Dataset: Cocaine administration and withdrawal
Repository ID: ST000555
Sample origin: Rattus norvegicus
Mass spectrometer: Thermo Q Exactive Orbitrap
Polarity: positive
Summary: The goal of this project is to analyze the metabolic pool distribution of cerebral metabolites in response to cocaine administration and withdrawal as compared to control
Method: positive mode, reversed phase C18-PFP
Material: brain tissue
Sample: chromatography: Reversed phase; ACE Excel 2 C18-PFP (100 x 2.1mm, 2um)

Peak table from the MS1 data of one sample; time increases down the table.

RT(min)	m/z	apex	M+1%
4.33	552.6	3.0e5	-
4.33	95.7	2.1e5	-
4.35	567.2	2.9e5	-
4.35	568.8	1.2e5	-
4.36	90.2	1.4e5	-
4.38	582.0	2.4e5	-
4.39	596.6	2.2e5	-
4.40	242.0	1.2e5	-
4.41	611.1	1.3e5	-
4.42	95.6	1.4e5	-
4.43	989.0	1.2e5	31
4.44	96.2	3.8e5	-
4.48	507.1	1.1e5	53
4.51	242.0	2.5e6	14
4.51	225.2	9.9e5	-
4.51	465.2	3.2e5	-
4.51	256.0	3.1e5	-
4.51	256.8	1.9e5	25
4.51	247.1	1.5e5	20
4.52	227.1	4.0e5	19
4.52	210.2	1.2e5	-
4.53	226.1	1.2e6	-
4.53	209.2	4.1e5	-
4.53	199.2	4.0e5	19
4.53	208.2	1.2e5	-
4.54	322.3	2.3e5	21
4.59	408.3	4.9e5	25
4.61	95.6	2.1e5	-
4.64	223.1	1.4e5	-
4.73	256.0	6.3e5	14
4.73	239.2	2.4e5	9
4.75	158.2	6.9e5	9
4.76	396.1	2.2e5	13
4.80	279.2	2.5e5	21
4.80	244.1	1.2e5	26
4.83	978.7	2.6e5	-
4.83	999.4	1.8e5	-
4.83	977.6	1.5e5	-
4.83	935.9	1.4e5	-
4.83	989.7	1.3e5	63
4.83	879.2	1.3e5	-
4.84	980.7	2.4e5	75
4.84	969.9	1.8e5	-
4.84	979.3	1.2e5	-
4.84	914.3	1.2e5	-
4.84	943.2	1.1e5	-
4.85	949.1	1.2e5	-
4.88	225.2	5.9e5	14
4.88	95.6	2.3e5	-
4.88	907.2	1.1e5	-
4.88	803.5	1.2e5	24
4.93	374.6	2.1e5	-
4.94	375.0	1.6e5	30
4.94	405.5	1.3e5	34
4.97	96.0	2.5e5	-
4.97	209.2	7.8e5	17
4.99	179.2	1.3e5	-
5.00	468.1	3.6e5	26
5.00	473.4	1.2e5	30
5.03	326.4	1.1e5	30
5.05	195.2	1.2e5	-
5.07	330.1	2.1e5	21
5.07	234.0	1.7e5	-
5.07	335.2	1.3e5	17
5.08	288.4	2.3e5	-
5.08	217.0	1.8e5	18
5.08	306.2	7.8e6	16
5.08	289.0	1.6e6	16
5.08	311.3	7.8e5	19
5.08	145.2	1.9e5	15
5.09	284.1	1.2e5	-
5.12	341.8	5.0e5	20
5.12	540.1	3.6e5	-
5.12	198.8	2.2e5	-
5.12	325.0	1.9e5	-
5.12	570.2	1.1e5	-
5.12	96.0	1.7e5	-
5.13	277.8	1.7e5	-
5.14	246.1	1.2e5	29
5.15	260.0	1.6e5	26
5.16	354.3	1.1e5	34
5.17	324.4	1.5e6	26
5.17	323.5	2.9e5	-
5.17	346.3	1.9e5	22
5.17	164.9	1.5e5	-
5.17	196.8	1.5e5	-
5.19	332.0	3.8e5	21
5.19	337.3	2.2e5	25
5.19	612.2	1.4e5	52
5.20	426.2	1.4e5	30
5.20	341.9	1.3e5	-
5.23	101.2	1.2e5	-
5.24	284.0	1.8e5	30
5.25	279.1	3.8e5	-
5.25	335.2	1.7e5	25
5.25	301.2	1.5e5	-
5.26	378.2	1.6e7	21
5.26	361.1	4.6e6	20
5.26	383.4	2.2e6	21
5.26	360.4	6.1e5	-
5.26	329.9	3.9e5	21
5.26	313.0	1.4e5	-
5.26	289.0	1.4e5	-
5.26	461.3	1.1e5	39
5.27	334.0	2.6e5	-
5.27	339.3	1.1e5	-
5.28	271.9	1.9e5	-
5.29	87.1	5.0e5	7
5.33	290.0	2.1e5	21
5.34	206.2	1.5e5	20
5.39	450.2	1.8e7	23
5.39	433.1	6.9e6	23
5.39	455.4	4.0e6	26
5.39	236.4	1.5e5	-
5.39	533.5	1.4e5	-
5.39	492.1	2.3e5	46
5.39	96.2	1.3e5	-
5.39	535.4	1.1e5	52
5.42	102.2	3.6e5	-
5.47	520.4	1.2e5	-
5.47	394.2	2.7e5	26
5.47	399.4	1.2e5	29
5.49	522.3	1.3e7	26
5.49	505.2	3.9e6	26
5.49	527.4	3.6e6	29
5.49	280.1	1.6e5	-
5.49	564.1	1.6e5	46
5.49	281.3	1.3e5	-
5.49	272.3	1.3e5	-
5.49	504.6	3.5e5	-
5.49	264.5	1.6e5	-
5.50	370.3	1.8e5	35
5.54	346.2	2.2e5	29
5.56	396.1	5.7e5	25
5.56	401.4	2.0e5	36
5.58	594.3	1.3e7	32
5.58	599.5	3.2e6	34
5.58	577.2	2.4e6	29
5.58	480.3	1.8e5	28
5.58	636.2	1.7e5	38
5.58	316.2	1.3e5	-
5.58	320.2	1.2e5	29
5.58	317.3	1.2e5	-
5.59	372.2	4.7e5	23
5.59	377.4	1.7e5	-
5.67	666.4	5.3e6	36
5.67	671.6	1.9e6	40
5.67	649.2	7.0e5	31
5.67	648.6	1.3e5	-
5.67	353.4	1.2e5	33
5.68	348.2	2.4e5	30
5.71	374.1	9.3e5	25
5.72	734.7	3.4e5	27
5.72	379.4	3.0e5	24
5.72	357.2	1.4e5	31
5.75	161.0	1.9e5	-
5.76	738.4	1.6e6	41
5.76	378.4	4.0e5	-
5.76	743.7	3.1e5	45
5.76	721.2	1.9e5	-
5.76	380.7	1.3e5	34
5.79	689.4	1.2e5	-
5.85	608.4	1.2e5	-
5.85	695.6	1.1e5	-
5.85	369.4	2.4e5	-
5.86	690.1	6.8e5	54
5.86	810.4	2.7e5	53
5.86	846.5	2.5e5	57
5.86	414.3	2.4e5	13
5.89	391.1	1.8e5	27
5.89	413.4	1.4e5	-
5.91	376.1	5.0e5	27
5.91	738.7	2.6e5	29
5.91	388.0	1.9e5	25
5.91	381.4	1.6e5	26
5.97	417.4	5.8e5	27
5.98	810.1	1.1e6	-
5.98	454.0	3.3e5	39
5.98	495.6	1.9e5	-
5.98	453.3	1.1e5	-
5.98	811.0	6.5e6	44
5.98	410.0	1.8e5	-
5.98	826.7	1.6e5	50
5.98	265.0	1.1e5	-
5.99	805.2	2.1e7	-
5.99	395.1	1.1e7	23
5.99	806.6	7.7e6	-
5.99	624.5	1.6e6	-
5.99	807.9	1.3e6	27
5.99	411.9	9.2e5	25
5.99	621.4	4.3e5	42
5.99	619.4	2.6e5	-
5.99	818.6	2.6e5	-
5.99	820.4	2.0e5	-
5.99	495.9	1.9e5	28
5.99	898.7	1.5e5	-
5.99	603.7	1.2e5	-
5.99	801.6	1.2e5	-
6.00	623.5	2.2e6	-
6.00	625.5	1.6e6	-
6.00	411.0	8.1e5	-
6.00	620.5	5.2e5	-
6.00	426.3	2.5e5	-
6.00	802.5	2.3e5	-
6.00	896.9	2.0e5	40
6.00	427.5	1.6e5	-
6.00	899.9	1.4e5	-
6.00	896.2	1.3e5	-
6.00	503.2	4.6e5	23
6.00	505.3	2.7e5	36
6.00	507.3	1.9e5	37
6.00	688.2	1.4e5	-
6.00	692.3	1.3e5	48
6.02	204.1	3.7e5	-
6.02	198.8	3.2e5	-
6.02	282.7	2.4e5	21
6.02	207.9	2.2e5	-
6.03	204.8	1.2e6	24
6.03	172.9	1.1e6	-
6.03	206.7	8.1e5	-
6.03	174.9	6.3e5	-
6.03	328.8	6.2e5	34
6.03	330.8	5.2e5	23
6.03	326.7	5.1e5	-
6.03	208.7	4.8e5	-
6.03	177.0	3.8e5	-
6.03	332.7	2.7e5	29
6.03	176.1	1.7e5	-
6.03	200.9	1.3e5	-
6.04	160.9	3.4e5	-
6.04	256.8	2.1e5	15
6.04	288.6	1.7e5	-
6.04	328.1	1.4e5	-
6.12	689.4	1.8e5	-
6.13	690.1	8.0e5	49
6.13	846.4	5.0e5	51
6.14	369.4	2.5e5	33
6.14	608.3	1.4e5	55
6.23	268.7	1.8e5	-
6.23	282.1	1.4e5	-
6.24	155.1	1.1e5	-
6.25	186.9	3.1e5	-
6.26	173.0	3.2e5	22
6.26	153.1	1.6e5	-
6.26	212.7	1.4e5	14
6.28	139.1	2.7e5	7
6.28	180.3	2.7e5	-
6.28	96.1	2.3e5	-
6.28	198.0	1.2e5	-
6.28	181.0	6.8e5	-
6.28	165.0	3.2e5	-
6.29	125.1	1.9e5	-
6.30	196.8	4.0e5	-
6.30	182.0	3.8e5	16
6.30	195.2	3.2e5	-
6.30	164.2	1.3e5	-
6.31	96.9	1.2e6	4
6.32	195.8	2.1e6	-
6.32	194.0	1.4e5	-
6.41	209.8	1.6e5	-
